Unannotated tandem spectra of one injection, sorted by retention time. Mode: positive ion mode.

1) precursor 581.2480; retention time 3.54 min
[581.239, 506] [563.082, 330] [562.280, 236] [556.257, 228] [537.321, 212] [537.145, 189] [531.278, 189] [491.258, 236] [461.308, 259] [419.281, 338] [416.174, 346] [370.185, 204] [369.156, 337] [369.145, 324] [368.209, 283] [333.155, 362] [286.097, 220] [264.125, 197] [264.103, 181] [260.132, 259] [228.802, 267] [217.115, 259] [214.146, 370] [212.151, 999] [185.043, 291] [147.119, 283] [147.043, 197] [146.028, 197]

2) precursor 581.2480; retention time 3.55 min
[563.236, 512] [552.101, 606] [538.372, 517] [537.273, 500] [529.293, 500] [511.195, 446] [506.178, 589] [503.232, 481] [462.537, 535] [437.085, 553] [435.117, 909] [382.131, 446] [363.181, 500] [358.326, 660] [352.085, 642] [349.157, 481] [331.178, 517] [329.026, 481] [325.188, 446] [325.082, 446] [314.081, 981] [309.070, 999] [296.130, 464] [279.100, 481] [265.121, 481] [259.140, 481] [232.157, 713] [214.146, 481]

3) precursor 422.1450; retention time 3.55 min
[408.064, 123] [405.180, 112] [378.133, 142] [365.189, 412] [364.184, 631] [364.164, 999] [363.168, 328] [340.812, 138] [333.185, 101] [310.215, 209] [304.030, 101] [293.139, 205] [293.001, 123] [270.160, 175] [270.055, 101] [251.960, 131] [232.110, 112] [223.912, 146] [223.110, 108] [207.148, 384] [162.095, 108] [161.103, 258] [155.069, 138] [152.988, 127] [140.036, 209] [133.081, 131] [121.028, 146] [86.095, 112]

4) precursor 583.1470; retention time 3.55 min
[566.443, 493] [566.225, 506] [554.089, 333] [485.235, 333] [470.383, 666] [457.088, 419] [454.150, 506] [441.171, 999] [408.186, 382] [392.089, 419] [379.118, 717] [379.105, 530] [376.950, 370] [375.141, 321] [375.101, 444] [357.306, 518] [332.155, 493] [285.064, 740] [256.052, 382] [253.049, 321] [235.170, 345] [229.070, 604] [191.095, 308] [183.150, 395] [181.056, 715] [121.102, 308] [111.076, 308] [73.029, 333]

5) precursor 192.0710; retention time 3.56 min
[178.020, 122] [175.039, 42] [174.100, 42] [174.091, 96] [152.071, 61] [151.064, 42] [151.054, 93] [150.036, 74] [149.043, 52] [147.079, 42] [146.097, 230] [146.062, 46] [145.069, 41] [141.068, 49] [134.070, 36] [132.081, 71] [131.076, 999] [130.073, 57] [130.065, 120] [125.048, 54] [110.996, 34] [106.063, 88] [105.071, 74] [105.046, 54] [105.035, 49] [93.006, 47] [92.028, 95] [81.065, 39]

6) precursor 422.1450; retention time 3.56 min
[404.134, 116] [365.162, 116] [364.171, 999] [363.174, 136] [363.158, 194] [339.048, 120] [335.195, 326] [318.023, 124] [301.106, 120] [282.211, 124] [278.110, 128] [270.151, 194] [266.096, 116] [262.073, 178] [256.044, 326] [247.079, 120] [236.108, 124] [211.149, 124] [203.107, 243] [199.145, 116] [199.089, 194] [175.037, 124] [164.039, 268] [162.019, 136] [122.021, 153] [114.090, 140] [105.053, 149] [77.044, 120]

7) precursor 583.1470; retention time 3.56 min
[566.157, 612] [565.209, 375] [551.726, 425] [540.229, 487] [532.318, 724] [485.149, 375] [471.223, 387] [469.170, 337] [466.187, 525] [453.356, 562] [451.264, 425] [442.067, 350] [440.375, 375] [413.199, 375] [403.251, 375] [403.166, 999] [393.203, 425] [379.105, 500] [340.266, 337] [318.094, 350] [315.084, 337] [289.042, 362] [285.105, 624] [247.077, 337] [244.215, 350] [209.161, 337] [173.123, 549] [160.045, 812]

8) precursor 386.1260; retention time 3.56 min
[369.073, 189] [356.176, 125] [342.197, 223] [327.209, 178] [280.127, 140] [273.140, 125] [272.129, 187] [266.152, 102] [259.003, 163] [252.068, 102] [245.138, 999] [243.998, 102] [243.985, 185] [230.199, 163] [227.132, 197] [225.114, 220] [191.084, 148] [174.050, 189] [171.103, 166] [154.044, 170] [153.095, 554] [153.085, 108] [133.092, 360] [126.049, 106] [125.104, 208] [125.097, 262] [114.090, 238] [112.117, 155]

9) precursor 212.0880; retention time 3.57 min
[196.103, 58] [196.093, 132] [195.090, 565] [186.054, 56] [180.145, 58] [169.060, 50] [167.078, 82] [167.060, 403] [157.104, 48] [147.116, 52] [142.991, 95] [140.057, 168] [129.071, 50] [127.061, 46] [120.070, 54] [119.061, 999] [110.969, 74] [108.080, 56] [107.052, 46] [94.070, 349] [94.062, 96] [92.053, 120] [92.046, 138] [91.056, 108] [88.951, 54] [87.051, 70] [77.045, 79] [77.038, 147]

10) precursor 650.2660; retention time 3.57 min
[650.275, 199] [637.194, 110] [633.268, 104] [632.250, 101] [615.245, 141] [594.311, 86] [577.371, 89] [561.259, 139] [561.247, 259] [560.369, 84] [560.244, 577] [461.075, 81] [432.714, 112] [350.164, 110] [344.133, 86] [338.147, 89] [330.111, 205] [329.118, 189] [329.100, 563] [318.065, 86] [301.108, 999] [297.080, 89] [292.128, 95] [238.105, 112] [233.118, 84] [132.066, 176] [132.054, 78] [126.057, 230]

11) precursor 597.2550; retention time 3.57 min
[594.397, 485] [586.011, 426] [581.125, 353] [579.136, 588] [525.244, 396] [507.699, 529] [464.142, 353] [454.264, 367] [449.096, 573] [437.161, 999] [436.437, 353] [403.166, 485] [395.093, 338] [373.141, 617] [367.236, 911] [359.078, 353] [342.123, 367] [279.137, 690] [214.127, 338] [211.103, 426] [207.100, 485] [203.099, 338] [190.125, 338] [154.051, 470] [153.026, 338] [139.050, 382] [120.150, 367] [104.109, 338]

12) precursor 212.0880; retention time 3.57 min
[201.045, 32] [198.082, 39] [197.092, 32] [196.096, 65] [195.093, 718] [171.095, 36] [169.073, 68] [167.062, 372] [141.072, 152] [139.056, 32] [137.063, 50] [129.070, 32] [120.064, 131] [119.062, 999] [115.056, 86] [108.962, 30] [107.089, 30] [99.022, 45] [94.065, 296] [92.053, 32] [92.047, 66] [88.961, 37] [88.955, 32] [83.087, 32] [81.071, 69] [79.055, 32] [77.045, 248] [77.036, 54]

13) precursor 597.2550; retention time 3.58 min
[597.252, 999] [567.771, 85] [517.159, 100] [514.032, 167] [511.043, 132] [486.248, 125] [462.760, 93] [453.139, 96] [385.251, 96] [366.098, 85] [363.217, 117] [347.050, 85] [337.108, 93] [317.143, 85] [314.115, 96] [311.102, 235] [288.158, 85] [282.115, 89] [274.143, 85] [266.163, 128] [239.100, 93] [235.063, 132] [226.070, 96] [214.131, 274] [213.127, 399] [209.154, 93] [141.115, 103] [139.073, 231]

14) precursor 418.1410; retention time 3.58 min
[401.136, 36] [375.180, 22] [332.812, 46] [331.112, 50] [327.083, 22] [316.191, 22] [313.137, 26] [306.114, 23] [306.086, 80] [305.089, 999] [289.025, 26] [272.092, 33] [265.090, 32] [260.141, 25] [257.146, 21] [252.112, 26] [238.110, 22] [217.141, 29] [212.090, 24] [185.134, 35] [185.084, 22] [185.049, 31] [173.069, 43] [143.031, 77] [140.102, 28] [140.077, 52] [120.084, 26] [120.052, 28]

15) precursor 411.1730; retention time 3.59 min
[393.167, 742] [371.253, 295] [367.141, 733] [365.167, 305] [315.152, 247] [311.215, 999] [267.170, 238] [267.057, 238] [266.147, 476] [262.144, 247] [261.057, 314] [255.077, 552] [252.116, 295] [251.007, 809] [247.105, 286] [230.041, 267] [226.143, 352] [217.052, 247] [199.015, 409] [197.099, 314] [191.118, 238] [184.037, 267] [177.117, 276] [171.057, 267] [160.086, 238] [114.101, 438] [105.066, 267] [95.086, 267]

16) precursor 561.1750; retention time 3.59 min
[544.077, 259] [537.281, 288] [525.210, 240] [515.281, 240] [484.193, 374] [479.279, 999] [469.101, 231] [467.192, 250] [463.783, 250] [461.207, 231] [441.108, 394] [423.205, 231] [411.129, 327] [398.067, 269] [386.971, 231] [381.092, 269] [375.193, 231] [350.236, 288] [302.308, 403] [289.873, 250] [229.130, 240] [229.116, 250] [227.150, 586] [218.988, 240] [206.849, 298] [201.058, 269] [187.144, 240] [170.011, 240]

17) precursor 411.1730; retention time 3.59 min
[411.170, 999] [394.138, 335] [393.151, 647] [393.127, 257] [375.161, 384] [371.165, 343] [351.138, 234] [322.143, 343] [311.062, 312] [306.099, 226] [302.149, 296] [279.178, 234] [261.157, 288] [242.032, 211] [231.101, 366] [230.173, 265] [225.110, 234] [208.106, 374] [208.077, 242] [200.148, 234] [174.104, 577] [156.101, 265] [156.079, 265] [155.083, 234] [150.101, 226] [147.051, 476] [140.080, 351] [135.121, 327]

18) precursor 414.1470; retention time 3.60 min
[379.237, 201] [372.159, 280] [315.085, 406] [315.066, 303] [314.120, 109] [312.039, 95] [296.149, 113] [266.892, 160] [253.123, 123] [252.131, 463] [252.119, 999] [248.071, 99] [234.119, 147] [231.106, 130] [231.050, 95] [206.116, 136] [204.145, 113] [189.122, 99] [178.089, 92] [174.076, 133] [163.001, 119] [156.079, 89] [155.044, 102] [153.016, 389] [146.072, 113] [120.080, 99] [112.115, 126] [97.030, 113]

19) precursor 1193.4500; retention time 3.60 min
[1191.686, 255] [1190.033, 313] [1188.742, 274] [1188.423, 421] [1188.066, 627] [1188.019, 333] [1187.707, 999] [1187.398, 352] [1187.093, 392] [1182.049, 411] [1176.760, 235] [1175.737, 333] [1169.717, 274] [1153.686, 215] [1144.430, 206] [1144.383, 441] [1134.664, 225] [1115.956, 215] [1115.371, 206] [1076.411, 264] [822.251, 215] [779.826, 206] [610.656, 206] [503.194, 225] [500.228, 303] [493.141, 480] [410.115, 206] [120.064, 264]

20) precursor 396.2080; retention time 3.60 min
[396.207, 999] [379.180, 383] [378.211, 185] [376.258, 185] [360.179, 355] [338.002, 178] [337.179, 171] [324.070, 171] [301.114, 185] [285.133, 273] [281.070, 219] [280.063, 205] [235.106, 280] [217.116, 226] [217.046, 376] [203.107, 178] [195.137, 198] [189.081, 232] [188.058, 683] [180.087, 171] [175.149, 246] [168.114, 273] [159.119, 191] [151.043, 185] [136.075, 335] [118.031, 185] [111.049, 260] [95.054, 390]

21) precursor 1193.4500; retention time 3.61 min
[1193.443, 999] [1188.085, 390] [1188.057, 273] [1187.708, 849] [1184.784, 261] [1184.448, 141] [1181.723, 365] [1174.260, 207] [1169.728, 114] [1161.145, 136] [1153.716, 288] [1147.757, 185] [1144.361, 114] [1075.120, 114] [1050.218, 179] [1033.543, 131] [984.154, 283] [938.577, 152] [932.713, 114] [907.146, 245] [820.155, 109] [797.206, 158] [671.551, 109] [667.202, 228] [586.278, 109] [576.794, 109] [231.101, 131] [127.061, 207]

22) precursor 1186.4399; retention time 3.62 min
[1181.748, 519] [1181.424, 645] [1181.064, 297] [1180.760, 714] [1180.709, 247] [1180.391, 999] [1175.120, 316] [1174.406, 259] [1169.753, 297] [1165.459, 335] [1147.715, 285] [1147.420, 392] [1147.371, 266] [1147.097, 323] [1147.054, 278] [1141.069, 209] [1138.078, 228] [1131.459, 215] [1121.649, 202] [1055.376, 190] [1014.168, 240] [968.219, 278] [883.440, 209] [808.390, 196] [750.246, 215] [749.159, 177] [606.190, 209] [409.167, 348]

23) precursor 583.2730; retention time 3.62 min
[567.279, 633] [566.287, 683] [560.762, 616] [540.109, 999] [538.187, 650] [526.169, 550] [484.341, 616] [461.082, 466] [445.904, 450] [441.099, 566] [435.826, 566] [428.228, 433] [422.184, 650] [411.134, 550] [379.148, 666] [372.086, 433] [360.124, 450] [325.113, 533] [314.990, 733] [298.131, 433] [277.119, 466] [252.118, 783] [210.106, 566] [209.169, 650] [175.033, 566] [141.079, 466] [140.064, 566] [84.047, 699]

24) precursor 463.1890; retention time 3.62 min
[446.229, 615] [445.279, 784] [445.248, 646] [435.237, 430] [422.147, 476] [417.188, 738] [395.280, 661] [387.162, 538] [382.201, 584] [375.143, 569] [364.297, 476] [336.053, 446] [330.087, 415] [294.085, 646] [276.074, 430] [275.909, 584] [254.108, 615] [251.127, 630] [238.120, 999] [236.075, 738] [222.155, 461] [199.185, 646] [173.134, 692] [173.096, 415] [169.047, 415] [164.055, 430] [139.044, 523] [135.081, 430]

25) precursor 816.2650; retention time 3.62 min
[787.289, 149] [757.213, 52] [684.614, 69] [667.229, 54] [622.612, 80] [611.184, 85] [592.172, 414] [591.879, 48] [591.173, 999] [577.155, 54] [536.205, 43] [531.219, 48] [515.414, 85] [508.334, 59] [458.157, 60] [448.164, 57] [446.123, 50] [446.103, 137] [445.120, 259] [445.098, 80] [427.121, 61] [427.105, 112] [410.847, 45] [349.079, 85] [325.081, 88] [311.177, 41] [211.140, 43] [134.046, 47]

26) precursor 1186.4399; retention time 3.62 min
[1184.856, 125] [1182.078, 101] [1181.753, 265] [1181.422, 689] [1181.075, 395] [1180.849, 121] [1180.741, 999] [1180.447, 101] [1180.393, 598] [1179.147, 121] [1178.075, 207] [1148.431, 227] [1148.052, 116] [1147.032, 264] [1141.754, 188] [1137.721, 188] [1137.383, 106] [1127.055, 145] [1069.309, 154] [1064.493, 101] [1002.350, 140] [967.177, 106] [888.152, 96] [785.005, 193] [730.243, 125] [707.252, 101] [582.583, 468] [273.109, 96]

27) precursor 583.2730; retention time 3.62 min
[579.738, 317] [565.459, 999] [547.198, 552] [539.098, 353] [471.116, 294] [470.370, 517] [467.322, 787] [454.145, 388] [435.349, 329] [418.857, 294] [412.127, 400] [409.188, 482] [406.459, 341] [403.072, 353] [388.314, 294] [354.239, 294] [351.188, 458] [351.130, 329] [348.101, 353] [334.846, 458] [308.131, 306] [307.057, 552] [305.154, 329] [257.041, 294] [211.159, 400] [209.057, 329] [159.028, 388] [125.024, 564]

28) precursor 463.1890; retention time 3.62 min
[463.183, 999] [446.324, 278] [418.136, 227] [408.165, 212] [404.140, 359] [403.226, 395] [401.143, 256] [394.263, 241] [389.316, 271] [387.129, 205] [381.957, 285] [363.068, 212] [325.104, 256] [311.169, 315] [287.198, 220] [285.123, 359] [284.136, 399] [259.070, 249] [239.125, 293] [238.100, 278] [206.035, 307] [166.081, 205] [166.057, 227] [143.047, 227] [140.069, 205] [132.070, 220] [120.092, 256] [107.056, 285]

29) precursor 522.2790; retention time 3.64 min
[515.198, 267] [505.267, 598] [504.232, 248] [480.240, 368] [461.110, 239] [451.127, 534] [450.126, 313] [441.101, 267] [409.008, 239] [406.212, 350] [400.007, 239] [377.210, 248] [370.201, 999] [361.176, 478] [328.107, 267] [318.670, 285] [310.073, 276] [244.026, 488] [234.238, 248] [228.167, 285] [212.032, 248] [189.088, 248] [182.086, 230] [178.164, 230] [150.076, 423] [122.033, 258] [115.052, 304] [70.066, 230]

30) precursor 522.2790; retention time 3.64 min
[505.296, 213] [490.106, 150] [462.254, 344] [435.255, 238] [417.711, 155] [409.261, 136] [403.069, 160] [374.118, 150] [370.196, 999] [356.180, 126] [353.176, 223] [336.157, 170] [316.131, 291] [309.104, 160] [292.162, 155] [273.061, 141] [261.157, 136] [254.109, 155] [252.007, 141] [247.146, 136] [238.112, 233] [218.169, 170] [182.092, 262] [181.099, 165] [169.138, 131] [167.078, 146] [151.077, 204] [86.099, 131]

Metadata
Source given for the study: cover crops
Preparation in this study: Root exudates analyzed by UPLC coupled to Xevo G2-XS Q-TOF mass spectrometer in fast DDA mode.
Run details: material: root exudate
Study: CoverCrop RootExudates LCMS/MS DDA
Tags: cover crops
